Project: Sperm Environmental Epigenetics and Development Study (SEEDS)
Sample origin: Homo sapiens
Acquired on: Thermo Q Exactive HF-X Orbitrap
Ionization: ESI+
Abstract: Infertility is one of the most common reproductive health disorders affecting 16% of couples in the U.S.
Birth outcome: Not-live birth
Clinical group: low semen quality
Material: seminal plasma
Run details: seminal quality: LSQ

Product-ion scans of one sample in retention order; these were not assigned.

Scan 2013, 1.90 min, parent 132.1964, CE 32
(86.0965 | 1.00);
(87.1001 | 0.04)

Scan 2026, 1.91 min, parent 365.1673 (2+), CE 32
(70.0653 | 1.00);
(84.0808 | 0.19);
(85.0285 | 0.46);
(87.0554 | 0.38);
(88.0395 | 0.20);
(112.1124 | 0.19);
(116.0708 | 0.57);
(129.1388 | 0.36);
(143.0306 | 0.19);
(185.0812 | 0.46);
(227.2228 | 0.16);
(246.0737 | 0.57);
(348.1447 | 0.19);
(501.2346 | 0.17)

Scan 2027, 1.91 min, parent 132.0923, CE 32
(86.0965 | 1.00)

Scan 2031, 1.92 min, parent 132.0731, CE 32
(86.0965 | 1.00)

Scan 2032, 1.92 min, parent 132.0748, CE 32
(86.0965 | 1.00)

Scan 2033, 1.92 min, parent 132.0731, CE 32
(86.0965 | 1.00)

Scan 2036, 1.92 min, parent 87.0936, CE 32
(69.0702 | 1.00);
(70.0735 | 0.91)

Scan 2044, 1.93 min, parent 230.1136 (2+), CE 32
(70.0652 | 0.18);
(82.0652 | 0.26);
(84.0445 | 0.46);
(86.0965 | 0.58);
(110.0602 | 1.00);
(116.0708 | 0.23);
(128.0709 | 0.35);
(128.1063 | 0.19);
(156.5871 | 0.79);
(165.5920 | 0.21);
(175.1189 | 0.51);
(196.0602 | 0.32);
(286.1509 | 0.36);
(304.1616 | 0.26)

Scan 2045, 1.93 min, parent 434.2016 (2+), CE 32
(84.0440 | 0.11);
(84.0810 | 0.22);
(110.0716 | 0.53);
(129.1025 | 0.54);
(239.1154 | 0.08);
(240.1339 | 0.10);
(257.1258 | 0.09);
(321.1583 | 0.07);
(360.6732 | 0.11);
(374.6703 | 0.09);
(383.6773 | 0.07);
(425.2003 | 0.15);
(425.6966 | 0.12);
(434.2019 | 1.00)

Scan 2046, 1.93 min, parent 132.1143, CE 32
(86.0965 | 1.00)

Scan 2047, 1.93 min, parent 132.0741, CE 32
(86.0965 | 1.00)

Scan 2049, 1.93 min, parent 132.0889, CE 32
(86.0966 | 1.00)

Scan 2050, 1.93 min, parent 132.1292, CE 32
(86.0966 | 1.00)

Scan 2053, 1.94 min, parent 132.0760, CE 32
(86.0965 | 1.00)

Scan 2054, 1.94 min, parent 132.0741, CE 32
(86.0965 | 1.00)

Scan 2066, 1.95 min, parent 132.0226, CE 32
(86.0965 | 1.00)

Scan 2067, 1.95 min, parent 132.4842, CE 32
(86.0965 | 1.00);
(87.1002 | 0.06)

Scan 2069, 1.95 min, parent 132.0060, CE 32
(86.0965 | 1.00)

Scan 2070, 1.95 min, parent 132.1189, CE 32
(86.0965 | 1.00)

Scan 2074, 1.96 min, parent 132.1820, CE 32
(86.0964 | 1.00);
(87.1001 | 0.03)

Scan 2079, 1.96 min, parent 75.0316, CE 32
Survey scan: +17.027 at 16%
(55.0545 | 0.14);
(56.9425 | 0.53);
(56.9650 | 0.19);
(57.0338 | 1.00);
(57.0532 | 0.33);
(58.0288 | 0.24);
(58.0369 | 0.18);
(72.9370 | 0.34)

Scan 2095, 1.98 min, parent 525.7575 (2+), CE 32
(84.0445 | 0.11);
(84.0805 | 0.04);
(101.0710 | 0.10);
(110.0715 | 0.20);
(129.0673 | 0.04);
(129.1022 | 0.08);
(227.0673 | 0.05);
(355.1234 | 0.05);
(431.2721 | 0.11);
(481.2348 | 0.05);
(490.2361 | 0.04);
(517.2472 | 0.05);
(525.7578 | 1.00);
(568.3297 | 0.08)

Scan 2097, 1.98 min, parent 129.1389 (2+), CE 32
(56.0498 | 0.04);
(58.0653 | 0.05);
(68.9972 | 0.09);
(70.0651 | 0.03);
(82.0650 | 0.04);
(83.0489 | 0.05);
(83.0597 | 0.03);
(83.0693 | 0.13);
(84.0444 | 1.00);
(84.0808 | 0.52);
(101.0588 | 0.03);
(111.0449 | 0.04);
(112.1122 | 0.52);
(129.1387 | 0.35)

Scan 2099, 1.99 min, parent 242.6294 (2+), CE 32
(60.0446 | 0.15);
(86.0964 | 0.32);
(104.1071 | 0.78);
(110.0716 | 1.00);
(156.0768 | 0.29);
(173.1286 | 0.45);
(178.0860 | 0.11);
(183.9126 | 0.44);
(196.0611 | 0.24);
(201.9227 | 0.17);
(225.0961 | 0.27);
(229.0021 | 0.12);
(249.0995 | 0.17);
(267.1104 | 0.17)

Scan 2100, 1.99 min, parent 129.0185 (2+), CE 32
(57.0340 | 0.04);
(58.0656 | 0.07);
(68.9973 | 0.14);
(72.0809 | 0.05);
(82.0651 | 0.04);
(83.0488 | 0.07);
(83.0586 | 0.04);
(83.0695 | 0.15);
(84.0445 | 1.00);
(84.0808 | 0.42);
(101.0591 | 0.03);
(111.0439 | 0.05);
(112.1123 | 0.72);
(129.0183 | 0.56)

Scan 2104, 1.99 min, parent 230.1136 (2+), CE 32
(70.0653 | 0.14);
(82.0652 | 0.27);
(84.0445 | 0.44);
(86.0965 | 0.23);
(110.0601 | 1.00);
(116.0709 | 0.15);
(128.0711 | 0.30);
(156.5872 | 0.78);
(165.5925 | 0.18);
(175.1191 | 0.52);
(212.1017 | 0.13);
(221.1096 | 0.13);
(286.1509 | 0.37);
(304.1609 | 0.27)

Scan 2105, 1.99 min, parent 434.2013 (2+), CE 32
(84.0445 | 0.12);
(84.0810 | 0.22);
(110.0714 | 0.60);
(129.1023 | 0.59);
(222.1250 | 0.08);
(239.1145 | 0.11);
(240.1353 | 0.15);
(257.1245 | 0.12);
(355.1615 | 0.08);
(360.6733 | 0.13);
(374.6705 | 0.10);
(425.1960 | 0.17);
(425.6933 | 0.14);
(434.2021 | 1.00)

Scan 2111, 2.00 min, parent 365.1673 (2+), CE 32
(70.0653 | 1.00);
(85.0285 | 0.29);
(87.0554 | 0.43);
(88.0395 | 0.24);
(98.0234 | 0.14);
(112.1115 | 0.12);
(116.0705 | 0.66);
(129.1385 | 0.20);
(184.0719 | 0.11);
(185.0812 | 0.25);
(348.1417 | 0.17);
(386.2070 | 0.11);
(501.2438 | 0.18);
(615.2711 | 0.11)

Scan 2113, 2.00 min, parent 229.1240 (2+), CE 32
(56.0497 | 0.48);
(70.0654 | 0.30);
(74.0602 | 1.00);
(84.0445 | 0.66);
(110.0728 | 0.81);
(142.0864 | 0.90);
(156.5865 | 0.27);
(166.0613 | 0.42);
(225.0986 | 0.34);
(230.9984 | 0.37);
(234.1232 | 0.26);
(243.1093 | 0.55);
(251.1499 | 0.69);
(356.1919 | 0.35)

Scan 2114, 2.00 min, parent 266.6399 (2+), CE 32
(70.0652 | 0.23);
(72.0808 | 0.49);
(84.0445 | 0.70);
(102.0551 | 0.40);
(110.0712 | 0.17);
(112.0867 | 0.22);
(130.0508 | 0.19);
(157.1080 | 0.14);
(183.1131 | 1.00);
(184.1112 | 0.15);
(238.0400 | 0.12);
(286.1501 | 0.46);
(304.1608 | 0.30);
(367.2083 | 0.42)

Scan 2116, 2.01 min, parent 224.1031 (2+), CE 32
(136.0757 | 0.03);
(188.0917 | 0.04);
(206.1026 | 0.10);
(208.0327 | 0.07);
(221.1031 | 0.04);
(226.0435 | 1.00);
(227.0412 | 0.07);
(228.0226 | 0.08)

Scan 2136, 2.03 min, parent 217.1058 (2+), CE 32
(70.0658 | 0.10);
(74.0603 | 0.22);
(84.0444 | 0.75);
(116.0707 | 1.00);
(143.0030 | 0.09);
(161.0120 | 0.16);
(170.9141 | 0.17);
(175.1203 | 0.15);
(179.0227 | 0.21);
(188.9226 | 0.21);
(199.1003 | 0.15);
(202.9651 | 0.14);
(286.1525 | 0.28);
(304.1624 | 0.11)

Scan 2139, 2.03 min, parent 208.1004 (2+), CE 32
(72.9373 | 0.30);
(84.0446 | 1.00);
(90.9482 | 0.30);
(136.0766 | 0.26);
(162.0150 | 0.50);
(162.0913 | 0.91);
(165.0549 | 0.54);
(175.1197 | 0.25);
(179.0238 | 0.26);
(180.0272 | 0.73);
(180.9809 | 0.41);
(190.0096 | 0.25);
(208.0983 | 0.70);
(286.1529 | 0.33)

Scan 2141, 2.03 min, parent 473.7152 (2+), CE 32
(84.0439 | 0.32);
(84.0811 | 0.23);
(88.0390 | 0.43);
(129.1021 | 0.66);
(133.0604 | 1.00);
(244.0920 | 0.54);
(389.1476 | 0.87);
(409.1949 | 0.26);
(419.1628 | 0.79);
(437.1728 | 0.35);
(445.2342 | 0.29);
(455.1739 | 0.27);
(456.1881 | 0.36);
(703.3318 | 0.72)

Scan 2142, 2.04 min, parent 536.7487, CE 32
(79.9340 | 0.09);
(82.9739 | 0.10);
(84.0804 | 0.12);
(110.0720 | 0.27);
(196.0946 | 0.18);
(244.0808 | 0.25);
(316.1385 | 0.35);
(423.7250 | 0.13);
(536.7505 | 1.00)

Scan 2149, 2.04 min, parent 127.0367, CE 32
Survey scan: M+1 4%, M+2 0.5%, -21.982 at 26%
(71.0486 | 0.13);
(75.9913 | 0.10);
(82.0652 | 0.22);
(84.0811 | 0.23);
(109.0282 | 0.35);
(127.0370 | 1.00)

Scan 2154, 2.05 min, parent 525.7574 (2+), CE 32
(84.0446 | 0.11);
(84.0810 | 0.05);
(101.0709 | 0.10);
(110.0716 | 0.19);
(129.1022 | 0.08);
(227.0659 | 0.04);
(355.1248 | 0.05);
(404.2202 | 0.04);
(431.2726 | 0.12);
(481.2357 | 0.05);
(516.7567 | 0.04);
(517.2480 | 0.06);
(525.7579 | 1.00);
(568.3292 | 0.08)

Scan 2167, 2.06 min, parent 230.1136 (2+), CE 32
(82.0653 | 0.29);
(84.0446 | 0.61);
(86.0966 | 0.46);
(110.0596 | 1.00);
(116.0709 | 0.25);
(128.0711 | 0.28);
(140.1066 | 0.19);
(152.1079 | 0.19);
(156.5869 | 0.84);
(165.5918 | 0.23);
(175.1193 | 0.55);
(196.0609 | 0.25);
(286.1516 | 0.32);
(304.1617 | 0.29)

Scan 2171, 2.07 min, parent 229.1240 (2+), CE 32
(56.0498 | 0.47);
(58.0652 | 0.24);
(74.0601 | 1.00);
(84.0445 | 0.59);
(110.0719 | 0.98);
(142.0865 | 0.42);
(166.0612 | 0.48);
(225.0985 | 0.35);
(234.1228 | 0.25);
(243.1090 | 0.67);
(249.1351 | 0.24);
(251.1510 | 0.77);
(338.1799 | 0.21);
(356.1942 | 0.37)

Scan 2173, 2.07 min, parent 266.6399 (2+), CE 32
(70.0654 | 0.25);
(72.0809 | 0.35);
(84.0444 | 0.62);
(102.0551 | 0.38);
(112.0871 | 0.21);
(130.0498 | 0.14);
(138.0917 | 0.10);
(157.1080 | 0.14);
(183.1130 | 1.00);
(184.1125 | 0.14);
(286.1507 | 0.49);
(287.1453 | 0.09);
(304.1609 | 0.33);
(367.2096 | 0.46)

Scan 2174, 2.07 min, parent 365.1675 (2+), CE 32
(70.0652 | 1.00);
(85.0285 | 0.19);
(87.0553 | 0.44);
(88.0396 | 0.23);
(98.0235 | 0.10);
(112.0867 | 0.10);
(116.0707 | 0.67);
(129.1379 | 0.16);
(184.0716 | 0.11);
(185.0817 | 0.20);
(339.6289 | 0.11);
(348.1425 | 0.16);
(386.2042 | 0.10);
(501.2378 | 0.24)

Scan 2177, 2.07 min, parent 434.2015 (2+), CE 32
(84.0444 | 0.14);
(84.0808 | 0.23);
(101.0703 | 0.07);
(110.0713 | 0.55);
(129.1024 | 0.49);
(239.1135 | 0.09);
(240.1347 | 0.12);
(257.1231 | 0.10);
(355.1590 | 0.10);
(360.6724 | 0.12);
(374.6717 | 0.09);
(425.1977 | 0.18);
(425.6927 | 0.07);
(434.2016 | 1.00)

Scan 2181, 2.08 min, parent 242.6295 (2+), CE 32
(60.0446 | 0.13);
(84.0806 | 0.11);
(86.0967 | 0.21);
(104.1070 | 0.69);
(110.0712 | 1.00);
(156.0774 | 0.26);
(173.1286 | 0.38);
(183.9122 | 0.40);
(196.0610 | 0.23);
(201.9234 | 0.14);
(225.0977 | 0.22);
(229.0022 | 0.10);
(249.0993 | 0.13);
(267.1092 | 0.12)

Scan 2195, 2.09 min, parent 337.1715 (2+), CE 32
(60.0558 | 0.05);
(70.0652 | 0.12);
(84.0444 | 0.05);
(110.0718 | 0.05);
(112.0870 | 0.06);
(114.1036 | 0.17);
(158.0935 | 0.05);
(173.1402 | 0.05);
(198.1137 | 0.06);
(203.1492 | 0.08);
(247.1420 | 0.08);
(264.0671 | 0.06);
(319.1605 | 0.21);
(337.1739 | 1.00)

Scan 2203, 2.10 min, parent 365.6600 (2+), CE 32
(70.0287 | 0.12);
(70.0653 | 1.00);
(84.0815 | 0.13);
(87.0551 | 0.42);
(88.0398 | 0.21);
(98.0236 | 0.10);
(116.0708 | 0.58);
(129.1392 | 0.15);
(184.0717 | 0.12);
(212.0657 | 0.09);
(246.0734 | 0.18);
(348.1409 | 0.11);
(386.2045 | 0.11);
(501.2453 | 0.15)

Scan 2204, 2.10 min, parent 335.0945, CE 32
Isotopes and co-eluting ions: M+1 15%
(84.0802 | 0.02);
(110.0706 | 0.02);
(129.1005 | 0.01);
(185.0909 | 0.01);
(203.0532 | 0.03);
(317.0844 | 0.02);
(317.2094 | 0.03);
(335.0938 | 1.00)

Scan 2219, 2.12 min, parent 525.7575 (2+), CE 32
(84.0443 | 0.11);
(84.0809 | 0.07);
(101.0705 | 0.10);
(110.0714 | 0.23);
(120.0809 | 0.06);
(129.1022 | 0.12);
(221.1041 | 0.05);
(227.0654 | 0.06);
(284.6717 | 0.04);
(431.2720 | 0.11);
(481.2338 | 0.06);
(517.2408 | 0.06);
(525.7596 | 1.00);
(568.3303 | 0.07)

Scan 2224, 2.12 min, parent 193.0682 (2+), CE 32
(56.0498 | 0.24);
(61.0111 | 0.03);
(84.9595 | 0.04);
(88.0216 | 0.15);
(129.0184 | 0.03);
(136.0618 | 1.00);
(137.0642 | 0.06);
(146.9963 | 0.04);
(164.9813 | 0.03);
(165.0104 | 0.04);
(170.0654 | 0.52);
(170.5665 | 0.08);
(236.0769 | 0.04);
(284.0813 | 0.11)

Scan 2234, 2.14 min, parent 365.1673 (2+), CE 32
(70.0291 | 0.08);
(70.0653 | 1.00);
(87.0555 | 0.47);
(88.0396 | 0.27);
(98.0243 | 0.11);
(116.0708 | 0.74);
(129.1390 | 0.09);
(184.0700 | 0.10);
(212.0668 | 0.10);
(255.1123 | 0.10);
(348.1415 | 0.15);
(386.2096 | 0.13);
(501.2411 | 0.21);
(615.2670 | 0.09)

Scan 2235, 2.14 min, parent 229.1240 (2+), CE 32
(56.0497 | 0.37);
(70.0651 | 0.39);
(74.0600 | 0.76);
(84.0445 | 0.48);
(110.0715 | 0.73);
(142.0865 | 1.00);
(166.0615 | 0.34);
(170.9974 | 0.30);
(184.9117 | 0.31);
(219.0182 | 0.47);
(231.0001 | 0.58);
(243.1074 | 0.49);
(247.0115 | 0.33);
(251.1497 | 0.59)

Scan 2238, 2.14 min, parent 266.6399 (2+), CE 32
(70.0652 | 0.27);
(72.0809 | 0.55);
(84.0444 | 0.79);
(102.0552 | 0.34);
(110.0716 | 0.45);
(112.0872 | 0.23);
(130.0507 | 0.21);
(156.0762 | 0.21);
(183.1135 | 1.00);
(238.0388 | 0.22);
(249.0994 | 0.19);
(286.1510 | 0.47);
(304.1616 | 0.27);
(367.2110 | 0.38)

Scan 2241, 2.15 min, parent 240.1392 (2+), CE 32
(84.0810 | 0.07);
(86.0966 | 0.05);
(164.1056 | 0.04);
(181.0475 | 0.23);
(194.1209 | 0.06);
(204.1342 | 0.07);
(210.1127 | 1.00);
(212.1295 | 0.03)

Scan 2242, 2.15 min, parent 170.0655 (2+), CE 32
(56.0498 | 0.15);
(61.0110 | 0.06);
(88.0217 | 0.15);
(136.0620 | 1.00);
(137.0645 | 0.04);
(236.0778 | 0.05)

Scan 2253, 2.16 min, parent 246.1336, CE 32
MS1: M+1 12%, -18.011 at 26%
(72.0808 | 0.08);
(86.0963 | 0.14);
(126.0531 | 0.15);
(126.0905 | 0.08);
(140.1073 | 0.20);
(145.0732 | 0.11);
(182.1176 | 0.25);
(183.9133 | 0.10);
(186.1127 | 0.24);
(198.1126 | 0.08);
(200.1282 | 1.00);
(218.1385 | 0.13);
(228.1230 | 0.42);
(246.1358 | 0.71)

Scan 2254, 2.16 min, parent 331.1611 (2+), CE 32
(70.0289 | 0.43);
(72.0809 | 0.67);
(84.0808 | 0.23);
(129.1024 | 1.00);
(134.0450 | 0.13);
(145.0610 | 0.22);
(173.0558 | 0.19);
(226.1188 | 0.40);
(239.1499 | 0.21);
(240.1340 | 0.32);
(262.1393 | 0.26);
(372.1877 | 0.22);
(373.1729 | 0.35);
(390.1967 | 0.18)

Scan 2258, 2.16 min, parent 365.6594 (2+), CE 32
(70.0289 | 0.10);
(70.0653 | 1.00);
(87.0554 | 0.48);
(88.0395 | 0.29);
(98.0237 | 0.12);
(116.0707 | 0.71);
(184.0712 | 0.10);
(196.0607 | 0.09);
(246.0750 | 0.11);
(348.1404 | 0.10);
(348.6357 | 0.11);
(386.2122 | 0.13);
(501.2388 | 0.20);
(616.2570 | 0.09)

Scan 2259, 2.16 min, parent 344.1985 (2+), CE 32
(107.0493 | 0.08);
(123.0444 | 0.09);
(136.0759 | 0.14);
(165.0549 | 0.21);
(182.0813 | 0.09);
(250.1072 | 0.11);
(260.0921 | 0.12);
(262.1072 | 0.11);
(278.1023 | 0.22);
(280.1180 | 0.27);
(296.1128 | 0.20);
(308.1129 | 0.44);
(326.1235 | 1.00);
(335.6859 | 0.08)

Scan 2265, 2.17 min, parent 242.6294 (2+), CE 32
(60.0442 | 0.09);
(86.0960 | 0.15);
(104.1070 | 0.78);
(110.0715 | 1.00);
(156.0770 | 0.24);
(173.1287 | 0.30);
(183.9127 | 0.60);
(196.0602 | 0.29);
(201.9225 | 0.19);
(225.0975 | 0.21);
(227.9377 | 0.13);
(229.0028 | 0.11);
(249.0988 | 0.11);
(267.1077 | 0.10)

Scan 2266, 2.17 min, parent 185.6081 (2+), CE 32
(71.0860 | 0.04);
(84.0445 | 0.37);
(96.0448 | 0.07);
(97.0284 | 0.05);
(98.0602 | 0.09);
(112.1119 | 0.04);
(124.0397 | 0.04);
(126.0552 | 1.00);
(127.0388 | 0.04);
(138.0551 | 0.59);
(140.1071 | 0.29);
(144.0656 | 0.40);
(156.0779 | 0.05);
(168.0655 | 0.18)

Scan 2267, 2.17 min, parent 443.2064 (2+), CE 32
(84.0445 | 0.08);
(84.0804 | 0.10);
(102.0544 | 0.09);
(110.0716 | 0.73);
(129.1035 | 0.09);
(130.0511 | 0.07);
(367.6886 | 0.08);
(376.6893 | 0.23);
(389.1551 | 0.33);
(390.6817 | 0.12);
(434.1976 | 0.31);
(434.6982 | 0.11);
(443.2068 | 1.00);
(643.2954 | 0.11)
